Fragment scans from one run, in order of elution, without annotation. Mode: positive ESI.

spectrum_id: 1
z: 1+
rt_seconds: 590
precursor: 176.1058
msms:
  82.053: 368
  83.061: 46
  93.045: 80
  94.053: 148
  95.061: 229
  108.068: 97
  120.056: 72
  134.071: 519
  135.079: 999
  136.085: 109
  137.082: 47
  153.089: 88
  161.082: 95
  176.106: 679

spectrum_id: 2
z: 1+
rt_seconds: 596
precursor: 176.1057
msms:
  82.053: 315
  93.045: 76
  94.053: 156
  95.061: 211
  108.068: 92
  120.056: 57
  122.071: 51
  134.071: 530
  135.079: 999
  136.074: 48
  136.085: 98
  153.089: 83
  161.082: 82
  176.106: 624

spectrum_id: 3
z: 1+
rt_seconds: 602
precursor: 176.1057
msms:
  82.053: 357
  93.045: 96
  94.053: 172
  95.061: 251
  108.069: 99
  120.056: 76
  122.071: 67
  134.071: 568
  135.079: 999
  136.074: 67
  136.086: 131
  153.090: 74
  161.082: 106
  176.106: 644

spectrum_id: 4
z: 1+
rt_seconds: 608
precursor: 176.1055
msms:
  82.053: 306
  93.045: 74
  94.053: 132
  95.061: 196
  108.068: 78
  120.056: 60
  122.071: 52
  134.071: 489
  135.079: 999
  136.074: 43
  136.085: 110
  153.089: 78
  161.082: 81
  176.106: 612

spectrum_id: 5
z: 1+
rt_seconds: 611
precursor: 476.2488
msms:
  111.045: 79
  155.070: 667
  173.081: 147
  200.237: 999
  201.241: 246
  217.106: 141
  389.187: 86
  433.206: 567
  434.209: 128

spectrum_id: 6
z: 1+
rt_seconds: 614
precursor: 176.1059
msms:
  82.053: 335
  93.045: 83
  94.053: 157
  95.061: 220
  108.068: 83
  120.056: 58
  134.071: 528
  135.079: 999
  136.074: 53
  136.086: 119
  137.082: 51
  153.089: 69
  161.082: 85
  176.106: 649

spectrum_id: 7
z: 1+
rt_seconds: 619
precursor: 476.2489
msms:
  111.045: 85
  155.070: 629
  173.083: 118
  200.237: 999
  201.241: 202
  217.107: 126
  389.187: 71
  433.206: 493
  434.211: 144

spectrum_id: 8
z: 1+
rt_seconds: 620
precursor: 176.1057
msms:
  82.053: 310
  93.045: 94
  94.053: 161
  95.061: 240
  108.068: 89
  120.056: 68
  122.071: 69
  134.071: 556
  135.079: 999
  136.074: 72
  136.086: 141
  153.089: 85
  161.082: 90
  176.106: 624

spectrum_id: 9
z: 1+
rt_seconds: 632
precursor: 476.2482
msms:
  111.045: 67
  155.070: 700
  156.075: 69
  173.080: 167
  200.237: 999
  201.240: 253
  217.107: 166
  389.187: 79
  433.206: 702
  434.211: 170

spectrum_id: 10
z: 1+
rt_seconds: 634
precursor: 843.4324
msms:
  89.060: 100
  95.016: 77
  103.076: 999
  104.079: 58
  133.086: 47
  147.047: 70
  147.101: 161
  225.042: 49
  299.063: 50

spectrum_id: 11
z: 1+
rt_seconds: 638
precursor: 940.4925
msms:
  87.045: 45
  89.061: 103
  91.058: 41
  95.016: 69
  103.076: 999
  104.079: 56
  133.086: 67
  147.047: 89
  147.101: 189
  225.043: 66
  299.062: 48

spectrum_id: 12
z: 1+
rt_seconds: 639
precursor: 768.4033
msms:
  87.045: 42
  89.060: 125
  91.059: 73
  95.016: 84
  103.076: 999
  104.080: 44
  133.086: 71
  147.047: 101
  147.103: 200
  225.042: 75
  299.062: 77

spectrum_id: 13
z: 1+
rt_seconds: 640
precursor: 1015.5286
msms:
  89.060: 125
  95.016: 69
  103.076: 999
  104.079: 47
  133.086: 49
  147.047: 67
  147.101: 202
  225.046: 44

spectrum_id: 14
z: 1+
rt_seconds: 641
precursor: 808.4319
msms:
  89.060: 119
  91.058: 48
  95.016: 74
  103.076: 999
  104.080: 42
  133.086: 69
  147.047: 72
  147.101: 199
  225.046: 63
  299.062: 43

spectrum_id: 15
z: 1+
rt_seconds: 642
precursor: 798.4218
msms:
  89.060: 116
  91.059: 46
  95.017: 80
  103.076: 999
  104.079: 71
  133.086: 88
  147.047: 67
  147.101: 160
  225.043: 60
  299.063: 47

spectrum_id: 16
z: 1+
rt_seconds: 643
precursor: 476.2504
msms:
  111.046: 93
  155.070: 699
  156.074: 54
  173.081: 155
  200.237: 999
  201.240: 198
  217.110: 119
  389.185: 42
  433.206: 484
  434.210: 144

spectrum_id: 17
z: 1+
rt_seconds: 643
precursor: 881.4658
msms:
  87.045: 41
  89.060: 111
  91.058: 60
  95.016: 74
  103.076: 999
  104.079: 48
  133.086: 54
  147.047: 82
  147.101: 186
  225.042: 68
  299.061: 75

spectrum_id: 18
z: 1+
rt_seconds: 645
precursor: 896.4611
msms:
  87.045: 44
  89.060: 126
  91.058: 54
  95.017: 72
  103.076: 999
  104.080: 46
  133.088: 76
  147.049: 77
  147.103: 168
  225.043: 64

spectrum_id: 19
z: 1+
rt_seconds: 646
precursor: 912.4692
msms:
  87.045: 44
  89.061: 110
  95.017: 51
  103.076: 999
  104.080: 53
  133.088: 61
  147.049: 74
  147.102: 184
  225.046: 47
  447.354: 47

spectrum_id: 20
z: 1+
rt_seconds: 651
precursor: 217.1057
msms:
  83.050: 172
  89.060: 91
  101.060: 162
  111.044: 550
  126.129: 79
  129.055: 247
  155.070: 999
  156.074: 107
  158.073: 66
  172.133: 203
  173.081: 806
  174.084: 105
  175.098: 95
  199.100: 86

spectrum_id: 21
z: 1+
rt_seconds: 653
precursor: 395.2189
msms:
  116.972: 523
  116.985: 269
  158.995: 278
  173.011: 582
  174.990: 954
  177.008: 597
  189.006: 740
  203.021: 347
  331.177: 999
  333.173: 341
  349.188: 930
  350.191: 258
  351.184: 277
  367.206: 380

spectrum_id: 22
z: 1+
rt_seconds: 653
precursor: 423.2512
msms:
  116.972: 468
  158.995: 324
  173.011: 568
  174.990: 823
  177.008: 500
  185.011: 249
  189.005: 999
  195.068: 269
  203.021: 348
  341.198: 281
  359.209: 908
  360.212: 260
  361.211: 288
  377.220: 581

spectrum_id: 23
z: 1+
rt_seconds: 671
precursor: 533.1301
msms:
  155.072: 84
  179.000: 607
  245.014: 146
  245.050: 172
  267.052: 364
  271.025: 519
  272.032: 66
  289.036: 666
  290.043: 62
  315.052: 297
  377.089: 999
  378.091: 275
  505.141: 102
  533.131: 986

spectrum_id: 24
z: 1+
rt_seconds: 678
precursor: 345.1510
msms:
  84.961: 24
  125.003: 22
  155.072: 109
  159.970: 25
  173.082: 47
  186.781: 23
  207.927: 24
  208.886: 28
  217.110: 26
  253.884: 36
  308.813: 27
  322.867: 32
  345.152: 999

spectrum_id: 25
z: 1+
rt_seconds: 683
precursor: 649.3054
msms:
  111.045: 83
  155.070: 999
  156.074: 79
  173.070: 45
  173.083: 248
  199.098: 48
  217.110: 282
  301.020: 45
  481.014: 44
  592.117: 46
  649.312: 89

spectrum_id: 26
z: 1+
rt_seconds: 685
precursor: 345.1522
msms:
  83.071: 22
  91.021: 23
  155.072: 142
  173.082: 56
  280.097: 27
  312.872: 26
  322.866: 100
  345.152: 999

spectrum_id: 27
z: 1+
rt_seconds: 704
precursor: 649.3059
msms:
  83.050: 65
  87.988: 47
  111.045: 76
  155.070: 999
  156.075: 72
  173.083: 225
  206.990: 50
  217.110: 329
  227.033: 53
  317.779: 51
  387.209: 47
  465.725: 49
  634.621: 62
  649.312: 107

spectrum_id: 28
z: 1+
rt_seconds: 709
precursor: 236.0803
msms:
  155.070: 145
  163.027: 59
  169.933: 193
  183.912: 182
  185.930: 43
  201.922: 259
  203.938: 215
  213.922: 999
  214.923: 76
  219.933: 107
  231.933: 162
  236.080: 168

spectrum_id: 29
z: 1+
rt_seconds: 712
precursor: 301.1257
msms:
  146.923: 26
  177.862: 23
  195.898: 30
  206.890: 84
  213.907: 37
  219.878: 35
  221.190: 26
  224.898: 183
  251.889: 200
  254.852: 56
  268.856: 48
  269.855: 47
  278.875: 29
  301.125: 999

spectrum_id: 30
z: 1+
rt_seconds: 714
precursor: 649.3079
msms:
  111.046: 96
  155.070: 999
  173.083: 131
  217.110: 368
  243.931: 65
  467.942: 67
  538.403: 87
  546.721: 66
  605.292: 82
  644.734: 72
  649.316: 117

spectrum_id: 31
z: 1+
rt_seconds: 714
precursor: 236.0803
msms:
  155.070: 141
  163.028: 79
  169.933: 177
  173.081: 57
  183.912: 181
  185.928: 63
  201.922: 241
  203.938: 205
  213.922: 999
  214.086: 59
  214.926: 83
  219.933: 90
  231.933: 158
  236.080: 170

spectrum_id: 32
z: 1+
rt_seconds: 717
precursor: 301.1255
msms:
  155.071: 42
  162.059: 27
  206.890: 43
  224.901: 171
  251.889: 149
  254.850: 54
  256.854: 52
  268.855: 28
  269.855: 32
  277.867: 41
  278.874: 44
  301.125: 999

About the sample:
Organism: Homo sapiens
MS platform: Q Exactive
Preparation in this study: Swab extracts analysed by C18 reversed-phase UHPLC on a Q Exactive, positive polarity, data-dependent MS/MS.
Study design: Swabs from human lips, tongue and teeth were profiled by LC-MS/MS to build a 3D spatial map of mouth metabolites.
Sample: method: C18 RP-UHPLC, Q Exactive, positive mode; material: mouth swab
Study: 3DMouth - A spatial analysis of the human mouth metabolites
